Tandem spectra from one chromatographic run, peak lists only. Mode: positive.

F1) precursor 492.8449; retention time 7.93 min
Dominant (30-100%): 311.2940. Intermediate (10-30%): 89.0588; 133.0852; 177.1108; 312.2995. Minor (0-10%): 80.0534; 87.0432; 97.1011; 102.0686; 109.1007; 123.1169; 124.0820; 131.0777; 166.0894; 199.1089; 221.1365; 227.1963; 228.2069; 267.2700; 283.2619; 297.2754; 298.2737; 311.1967; 313.3047; 421.2402; 459.2839; 484.8362; 492.8390.

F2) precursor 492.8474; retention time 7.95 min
Dominant (30-100%): 311.2943. Intermediate (10-30%): 89.0594; 133.0850; 177.1131; 312.2966. Minor (0-10%): 78.9006; 81.0700; 85.1004; 93.0697; 97.0942; 102.0654; 117.0912; 124.0810; 131.0703; 175.0978; 188.1013; 210.1105; 221.1397; 254.1447; 267.2689; 311.1646; 313.3098; 332.0911; 351.1992; 397.2432; 399.3477; 423.7257; 435.3673.

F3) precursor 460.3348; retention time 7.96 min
Dominant (30-100%): 311.2951. Intermediate (10-30%): 267.2722; 312.2998. Minor (0-10%): 85.1018; 89.0573; 95.0895; 109.0983; 111.1187; 133.0858; 137.1315; 141.1218; 144.0753; 155.1778; 171.1325; 177.1159; 183.1734; 199.1242; 227.1904; 270.2351; 308.0020; 310.1110; 313.3023; 314.3126; 387.2587; 419.2256; 437.2461; 457.2816; 458.3002.

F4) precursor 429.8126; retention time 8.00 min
Dominant (30-100%): 311.2928. Intermediate (10-30%): 89.0602; 133.0863; 312.3006. Minor (0-10%): 83.0844; 87.0428; 103.0759; 111.1178; 113.1003; 120.0810; 137.1372; 148.0745; 165.0892; 166.0809; 177.0492; 177.1108; 178.1145; 208.0867; 221.1384; 227.2033; 256.2107; 267.2101; 313.2942; 321.7035; 382.3164; 397.2365; 427.2618; 427.3098.

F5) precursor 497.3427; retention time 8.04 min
Dominant (30-100%): 494.5688; 497.3482. Intermediate (10-30%): 495.5691. Minor (0-10%): 117.0817; 135.1159; 177.9843; 180.0921; 212.2062; 213.0753; 253.0433; 270.3115; 273.1198; 311.2992; 312.3023; 313.3003; 330.6643; 379.3148; 454.2677; 473.1987; 474.7316; 481.4080; 488.8463; 492.4816.

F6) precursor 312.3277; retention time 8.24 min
Dominant (30-100%): 312.3270. Intermediate (10-30%): 293.2782. Minor (0-10%): 85.1000; 95.0747; 153.1264; 177.1594; 194.9964; 246.7528; 270.2747; 270.3121; 283.2157; 283.7062; 293.2085; 309.0640; 309.7416; 310.1385; 310.3080.

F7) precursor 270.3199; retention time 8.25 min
Dominant (30-100%): 85.1011; 139.4834.

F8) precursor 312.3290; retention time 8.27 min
Dominant (30-100%): 312.3248. Intermediate (10-30%): 270.3163. Minor (0-10%): 95.0874; 99.0601; 123.0772; 123.0934; 144.9444; 163.1442; 231.8325; 258.8572; 275.0945; 284.1781; 297.1805; 309.3537; 310.3155.

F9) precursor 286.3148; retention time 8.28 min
Dominant (30-100%): 286.3112. Intermediate (10-30%): 137.1315; 284.2928. Minor (0-10%): 82.0680; 224.0524; 258.2713; 279.9109; 284.7335.

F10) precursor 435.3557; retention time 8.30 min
Dominant (30-100%): 98.9829. Intermediate (10-30%): 85.1010; 311.2992; 433.2962. Minor (0-10%): 95.0851; 98.9557; 109.0770; 116.9890; 133.1042; 145.0215; 167.0632; 177.1316; 184.1693; 199.1652; 200.0140; 203.0226; 213.0047; 216.9974; 229.0039; 240.0314; 281.1092; 283.1204; 283.2646; 284.0529; 291.1902; 379.2213; 392.0233; 433.3711.

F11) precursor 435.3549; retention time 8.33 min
Dominant (30-100%): 98.9835. Intermediate (10-30%): 116.9944; 433.2967. Minor (0-10%): 100.9891; 133.1051; 162.9699; 166.0921; 179.0014; 180.9785; 181.9812; 182.9592; 194.9930; 195.0103; 197.0109; 198.0105; 198.9915; 210.7735; 213.0023; 218.1556; 228.9858; 241.0388; 247.0136; 267.1597; 283.0842; 373.3099; 382.1652; 421.3027; 432.4256.

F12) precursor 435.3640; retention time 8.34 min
Dominant (30-100%): 98.9842; 433.2974. Intermediate (10-30%): 197.0103. Minor (0-10%): 106.0736; 125.9663; 136.0488; 171.0955; 178.9982; 182.9874; 194.9973; 196.9672; 198.9857; 199.1688; 210.9863; 213.0064; 267.0899; 267.1635; 269.8035; 270.1845; 281.1075; 350.3069; 407.1866; 409.2811; 418.3955; 421.3337; 432.3620; 433.3615.

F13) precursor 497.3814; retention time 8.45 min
Dominant (30-100%): 494.5622; 495.5719. Intermediate (10-30%): 98.9817; 497.3793. Minor (0-10%): 97.0985; 116.9919; 131.0842; 165.1593; 175.0981; 193.1011; 217.1251; 267.1577; 270.2697; 317.3329; 322.2200; 325.3031; 339.3394; 433.3423; 441.2699; 452.7571; 454.2718; 455.2815; 458.4143; 476.3945; 479.3845; 494.2919; 494.3490; 495.3721.

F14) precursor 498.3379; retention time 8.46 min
Dominant (30-100%): 495.5693; 496.5732. Intermediate (10-30%): 81.0701; 87.0454; 98.9827; 157.1175; 199.1739; 265.1579; 339.3185; 496.3568. Minor (0-10%): 83.0877; 123.1136; 142.0738; 171.1339; 203.1229; 209.2097; 261.2039; 267.1528; 283.2574; 284.2664; 284.8076; 298.8247; 421.3885; 453.8012; 481.3668; 494.5675; 496.5251; 498.3390.

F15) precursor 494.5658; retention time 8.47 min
Dominant (30-100%): 494.5681. Minor (0-10%): 89.0615; 98.9838; 101.0958; 117.0896; 189.1130; 206.1932; 223.2074; 239.1510; 249.2573; 267.1753; 268.1791; 270.3210; 287.1626; 293.1444; 325.3196; 339.3128; 347.0777; 403.3483; 433.3297; 436.3704; 453.0128; 465.4447; 467.7491; 476.4584; 492.2982; 492.3710; 492.5412.

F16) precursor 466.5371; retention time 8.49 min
Dominant (30-100%): 466.5363. Minor (0-10%): 91.0650; 99.0784; 126.0181; 139.0757; 164.1514; 170.1070; 183.1710; 211.2090; 227.1927; 242.2962; 247.2376; 283.2709; 313.3016; 339.3288; 341.3288; 348.2151; 349.2038; 423.3494; 428.3620; 446.3908; 449.1305.

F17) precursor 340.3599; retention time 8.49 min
Dominant (30-100%): 338.3408; 340.3592. Intermediate (10-30%): 107.0854. Minor (0-10%): 84.0792; 108.0897; 109.1014; 110.9489; 111.0781; 112.8499; 114.0891; 142.1212; 184.1694; 191.1412; 198.1830; 219.1688; 221.2241; 284.2903.

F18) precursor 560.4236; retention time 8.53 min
Dominant (30-100%): 557.4359. Intermediate (10-30%): 117.0919; 173.1564; 175.1315; 558.4525. Minor (0-10%): 77.0608; 86.0591; 101.0971; 102.0776; 115.1072; 116.0763; 131.0941; 144.1010; 160.1319; 174.1563; 197.1384; 233.1689; 234.1756; 264.1809; 271.1127; 291.2139; 311.3062; 312.3029; 376.2603; 483.8284; 492.9776; 541.4618; 558.3955.

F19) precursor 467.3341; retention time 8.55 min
Dominant (30-100%): 467.3379. Minor (0-10%): 89.0633; 113.0005; 133.0858; 139.1451; 141.1654; 195.1217; 216.0604; 217.9066; 239.1508; 279.1312; 283.1749; 303.2407; 314.2758; 341.2690; 421.3027; 421.3816; 423.7532; 432.2599; 446.3758; 447.4051; 447.4672; 448.3930; 448.4320; 449.3465; 450.8499; 464.5190; 465.3990.

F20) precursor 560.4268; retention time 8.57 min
Dominant (30-100%): 86.0608; 115.1127; 117.0904; 173.1548; 175.1325; 233.1785; 557.4385. Intermediate (10-30%): 99.0812; 101.0907; 215.1582; 231.2081; 339.3241; 349.2654; 458.2745; 557.3320; 557.3863. Minor (0-10%): 137.1067; 162.1308; 176.1359; 200.0867; 248.1528; 283.2411; 299.2560; 302.1846; 316.2352; 317.3311; 479.3298; 558.3754.

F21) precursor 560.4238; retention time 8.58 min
Dominant (30-100%): 117.0901; 175.1319; 557.4363. Intermediate (10-30%): 77.0628; 115.0761; 115.1137; 118.0953; 173.1516; 227.2045; 233.1756; 291.2147; 557.3824; 558.4351; 558.4647. Minor (0-10%): 86.0620; 99.0836; 144.1032; 157.1162; 174.1524; 189.1384; 255.2309; 283.2656; 292.2349; 312.2986; 339.0464; 346.7316; 498.5050; 524.8682.

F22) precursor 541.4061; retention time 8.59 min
Dominant (30-100%): 541.4068. Minor (0-10%): 87.0432; 113.0544; 117.0898; 157.0837; 172.1377; 231.1150; 243.1558; 248.2479; 261.1655; 280.2978; 282.2754; 283.2835; 285.2841; 289.2014; 292.2252; 298.1454; 299.0535; 299.2678; 300.2856; 313.1871; 380.2987; 401.1953; 429.2651; 487.3275; 538.5912; 539.3605; 539.3901.

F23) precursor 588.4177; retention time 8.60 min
Dominant (30-100%): 227.1996. Intermediate (10-30%): 228.2039; 585.4337. Minor (0-10%): 85.1014; 87.0438; 108.0841; 115.1085; 117.0906; 131.0580; 133.0918; 137.1072; 138.1803; 173.1703; 174.1493; 183.1746; 199.1706; 203.9730; 247.2130; 253.2007; 255.2312; 300.2676; 307.2683; 311.3017; 429.3732; 585.5520; 585.9133; 586.4092; 586.4412.

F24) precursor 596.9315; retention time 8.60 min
Dominant (30-100%): 227.2006. Intermediate (10-30%): 87.0450; 175.1334; 228.2036. Minor (0-10%): 85.1022; 89.0594; 133.0803; 155.0526; 177.1107; 178.1703; 199.1622; 203.1308; 231.1900; 233.1689; 255.2332; 259.8418; 261.1372; 279.1852; 310.3067; 311.2964; 327.3507; 378.2987; 580.4008; 593.5931; 594.9049; 595.2939; 595.3760; 595.4175.

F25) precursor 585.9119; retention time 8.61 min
Dominant (30-100%): 227.1994; 228.2029. Intermediate (10-30%): 177.1116; 585.9106. Minor (0-10%): 89.0595; 90.0620; 103.0756; 107.0846; 133.0833; 135.0910; 170.0801; 184.1617; 185.0948; 199.1269; 199.1670; 202.0531; 215.1244; 229.2094; 255.2347; 279.1850; 309.1968; 311.3018; 323.7041; 519.9523; 529.3680; 582.4015; 582.9072; 583.4191.

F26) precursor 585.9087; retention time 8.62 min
Dominant (30-100%): 227.2004. Intermediate (10-30%): 228.2030. Minor (0-10%): 95.0866; 96.0923; 109.1027; 115.0731; 134.1125; 171.1375; 172.1187; 177.1056; 183.1736; 199.1678; 228.1606; 229.2123; 255.2255; 279.1859; 304.1881; 359.2956; 381.2568; 397.2928; 475.9937; 483.8414; 525.4278; 582.4053; 582.4589; 582.9172; 583.4220; 585.9084.

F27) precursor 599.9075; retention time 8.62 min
Dominant (30-100%): 227.1995. Intermediate (10-30%): 228.2038. Minor (0-10%): 81.0311; 87.0437; 89.0604; 111.1156; 117.0922; 118.0925; 160.0741; 161.1120; 175.1344; 177.1120; 183.1713; 187.1083; 199.1709; 204.1575; 208.1305; 209.1856; 229.2057; 233.1741; 255.2322; 279.1836; 283.2542; 397.2452; 571.4161; 581.4195; 596.3804; 599.9077.

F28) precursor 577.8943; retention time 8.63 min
Dominant (30-100%): 227.2007. Intermediate (10-30%): 133.0872; 228.2025; 255.2362; 339.3257; 352.2512; 575.3812. Minor (0-10%): 115.0746; 165.0460; 178.1102; 183.1740; 199.1589; 219.2028; 242.2517; 243.2145; 257.1926; 279.2270; 283.1854; 299.2610; 301.1891; 334.2427; 340.3348; 343.2314; 367.2339; 377.2110; 409.1852; 494.4646; 559.4282.

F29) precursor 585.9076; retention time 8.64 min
Dominant (30-100%): 227.2002. Intermediate (10-30%): 228.2033; 585.9073. Minor (0-10%): 87.0499; 89.0596; 101.0997; 177.1603; 187.0954; 199.1674; 227.1559; 232.1307; 255.2289; 256.2362; 309.2676; 333.1871; 355.4020; 486.8073; 582.4108; 583.3932; 583.4764; 583.9310.

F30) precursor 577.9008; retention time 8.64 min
Dominant (30-100%): 227.2001; 339.3267. Intermediate (10-30%): 81.0306; 228.2052; 279.2331; 340.3304; 575.3815; 576.3775. Minor (0-10%): 81.0701; 89.0582; 99.0786; 157.0999; 175.1291; 177.1122; 199.1715; 200.1209; 239.0228; 257.1719; 307.2374; 317.3155; 333.1877; 334.2469; 339.3987; 341.3232; 352.2500; 384.3707; 559.4904; 576.3104.

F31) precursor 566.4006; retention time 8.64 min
Dominant (30-100%): 227.2006. Minor (0-10%): 131.0761; 133.0852; 135.1084; 175.1349; 183.1715; 199.1275; 211.1528; 221.1428; 228.2007; 261.1354; 265.1684; 281.3016; 282.2763; 283.2609; 283.2841; 299.3019; 310.3188; 327.3349; 328.3072; 359.2945; 367.7480; 370.2137; 429.2839; 512.0417; 563.3517; 564.3923; 564.8749.

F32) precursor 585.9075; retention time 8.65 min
Dominant (30-100%): 227.2008; 228.2015. Intermediate (10-30%): 199.1718; 585.9041. Minor (0-10%): 89.0595; 90.0646; 99.0791; 101.0764; 111.1156; 117.0928; 137.1324; 183.1703; 252.2657; 255.2289; 279.1835; 283.2639; 301.7163; 311.2931; 463.3286; 556.7000; 558.0188; 577.3994; 582.4022; 582.9086; 583.4185; 583.8555; 583.9312.

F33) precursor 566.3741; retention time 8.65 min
Dominant (30-100%): 227.1995; 566.3760. Intermediate (10-30%): 228.2031. Minor (0-10%): 80.9480; 86.0596; 89.0588; 95.0865; 131.0824; 133.0845; 171.1453; 177.1125; 183.1721; 199.1687; 200.1745; 229.2069; 255.2322; 279.6929; 282.2760; 291.2151; 299.3020; 300.2784; 309.3209; 311.2956; 359.2811; 442.3097; 563.3642; 563.9021; 564.4000.

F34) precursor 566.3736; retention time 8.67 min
Dominant (30-100%): 227.1980; 566.3721. Minor (0-10%): 81.0345; 89.0610; 115.0746; 117.0853; 133.0872; 137.1223; 171.1362; 183.1736; 199.1689; 227.2877; 228.2023; 255.2314; 282.2762; 284.2931; 310.3159; 311.3170; 312.2917; 314.2894; 315.2580; 563.3820; 563.8859; 564.3755; 564.4020.

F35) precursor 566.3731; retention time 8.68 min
Dominant (30-100%): 227.1992; 566.3743. Minor (0-10%): 81.0680; 89.0569; 97.0967; 137.1357; 146.1002; 177.1159; 183.1737; 199.1689; 228.2031; 255.2286; 271.2274; 281.2912; 282.2716; 284.2967; 299.2962; 300.2865; 309.3331; 310.3079; 311.2867; 318.2044; 537.7740; 540.8532; 563.3725; 563.8918; 564.2058; 564.3907.

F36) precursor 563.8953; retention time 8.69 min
Dominant (30-100%): 227.2010; 563.8942. Intermediate (10-30%): 282.2781; 310.3107; 561.3284; 561.4166; 562.3328. Minor (0-10%): 83.0849; 87.0442; 87.0838; 117.0730; 117.0932; 132.0733; 170.1167; 171.1451; 183.1722; 199.1711; 228.1035; 252.0422; 255.2287; 299.3120; 307.2189; 309.3324; 311.3233; 503.3261; 516.3292; 527.4813; 557.9003.

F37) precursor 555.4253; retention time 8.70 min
Dominant (30-100%): 555.4248. Intermediate (10-30%): 227.2005. Minor (0-10%): 89.0603; 93.0774; 133.0852; 175.1277; 183.1723; 184.1201; 199.1669; 218.1614; 228.2005; 229.2079; 255.2299; 286.6881; 286.9940; 290.7121; 291.2052; 301.7060; 306.0479; 340.3304; 350.0848; 368.3000; 409.7756; 506.0478; 507.2760; 535.5229; 552.3787; 553.8381.

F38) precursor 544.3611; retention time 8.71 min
Dominant (30-100%): 227.1997; 544.3580. Minor (0-10%): 101.0943; 133.0852; 150.0947; 162.0603; 166.1257; 169.1191; 171.0798; 171.1396; 183.1728; 184.1611; 199.1700; 200.1839; 219.1259; 228.1825; 228.2066; 281.2438; 282.2692; 309.3211; 327.2527; 337.2249; 461.2241; 491.3503; 540.5356; 541.8707; 542.3874; 542.4842.

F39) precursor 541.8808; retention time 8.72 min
Dominant (30-100%): 227.2003. Intermediate (10-30%): 87.0437; 175.1308; 183.1683; 199.1677; 200.1236; 228.2014; 240.2303; 255.2313; 314.2159; 538.5427. Minor (0-10%): 109.0976; 117.0896; 149.0357; 186.1223; 201.1252; 215.1281; 233.1768; 270.2097; 282.2850; 283.2663; 293.1122; 311.3022; 339.1852; 371.0900; 489.2754; 502.4676; 540.0640.

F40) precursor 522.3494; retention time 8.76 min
Dominant (30-100%): 227.2030; 522.3501. Intermediate (10-30%): 199.1705; 283.2593. Minor (0-10%): 97.0648; 115.0761; 171.1368; 177.0977; 183.1812; 190.8970; 198.0760; 203.1767; 228.2053; 231.1076; 234.0714; 275.8073; 287.0539; 318.8620; 333.9410; 353.9420; 368.3252; 431.1569; 459.2873; 507.9984; 509.3969; 519.3405; 519.8421; 520.5891.

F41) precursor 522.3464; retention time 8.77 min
Dominant (30-100%): 81.0674; 85.1015; 115.0730; 117.0953; 171.1418; 175.1294; 193.1546; 203.1795; 208.2086; 224.0711; 225.0527; 225.1609; 227.1945; 253.2389; 254.1845; 271.3210; 296.8231; 311.2922; 409.2809; 501.6855; 515.3366; 519.0863; 519.3278; 519.5692; 519.8491; 520.5442; 520.6764.

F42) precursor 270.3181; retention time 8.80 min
Dominant (30-100%): 270.3148. Minor (0-10%): 85.1013; 124.0769; 139.1049; 178.1379; 180.0674; 222.1717.

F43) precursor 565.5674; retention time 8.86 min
Dominant (30-100%): 282.2811; 310.3105; 565.5687. Intermediate (10-30%): 281.2971; 283.2791; 299.3078; 309.3247; 311.3111; 327.3371. Minor (0-10%): 81.0301; 97.1004; 116.9572; 117.0867; 151.1116; 154.1271; 200.1317; 206.1104; 228.8674; 284.2974; 300.3072; 309.2786; 312.3291; 322.2406; 328.3488; 365.9798; 562.3282; 563.3364; 563.5942.

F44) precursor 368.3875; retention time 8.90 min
Dominant (30-100%): 368.3903. Intermediate (10-30%): 144.1388; 254.2509; 366.3673. Minor (0-10%): 81.0742; 83.0840; 133.0438; 144.0630; 160.1241; 239.1472; 240.2234; 310.2081; 327.3443; 349.8821; 353.2395.

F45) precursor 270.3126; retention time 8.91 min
Dominant (30-100%): 270.3127. Minor (0-10%): 83.0873; 157.0610; 176.1401.

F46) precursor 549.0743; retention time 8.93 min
Dominant (30-100%): 117.0898; 175.1321; 233.1714. Intermediate (10-30%): 108.0860; 115.0730; 146.1119; 225.1778; 255.2424; 281.2529; 546.3737; 547.3386. Minor (0-10%): 133.0807; 137.1155; 157.1202; 173.1515; 181.1420; 187.1005; 204.1547; 246.1865; 283.2516; 292.2173; 295.3173; 299.3033; 314.2871; 502.4451; 508.5382; 526.8210; 547.4843.

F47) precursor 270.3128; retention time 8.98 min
Dominant (30-100%): 270.3144. Minor (0-10%): 85.1033; 97.1017; 204.0541; 211.2009; 268.2164.

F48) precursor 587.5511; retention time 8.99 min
Dominant (30-100%): 587.5532. Intermediate (10-30%): 115.1124; 118.0936; 255.2281; 398.3589; 558.0272; 585.4213; 586.0397. Minor (0-10%): 81.0699; 82.0330; 117.0858; 123.1150; 131.0676; 137.1076; 157.1218; 175.1139; 191.1036; 231.1535; 248.1499; 253.1937; 320.2406; 363.0601; 366.2610; 385.7701; 399.2254; 507.3637; 531.2505; 572.4775.

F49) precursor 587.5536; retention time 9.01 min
Dominant (30-100%): 587.5509. Intermediate (10-30%): 87.0436; 117.0928; 173.1542; 585.4659. Minor (0-10%): 89.0468; 121.0994; 178.9021; 186.1261; 217.1192; 227.1910; 255.2343; 256.2296; 284.2670; 303.2284; 305.2539; 334.2401; 340.2256; 352.2490; 369.2622; 386.3696; 412.9849; 413.2321; 419.1267; 531.2482; 578.1618; 585.4196; 585.8885.

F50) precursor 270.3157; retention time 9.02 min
Dominant (30-100%): 270.3156. Minor (0-10%): 213.1294.

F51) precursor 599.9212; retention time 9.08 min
Dominant (30-100%): 227.1996; 255.2300; 599.9292. Intermediate (10-30%): 228.2017; 591.9084. Minor (0-10%): 87.0398; 115.0741; 117.0887; 179.1146; 194.9968; 195.9942; 199.1778; 200.0529; 216.1488; 228.2314; 253.2144; 256.2474; 258.8828; 293.6967; 301.6970; 323.2211; 371.2085; 456.4616; 579.1653; 597.4467; 597.5182; 597.9388.

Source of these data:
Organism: Homo sapiens
Acquired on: maXis
Study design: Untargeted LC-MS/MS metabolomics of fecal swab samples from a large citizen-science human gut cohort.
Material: feces
Extract: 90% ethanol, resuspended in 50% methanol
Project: AmericanGut3K dataset
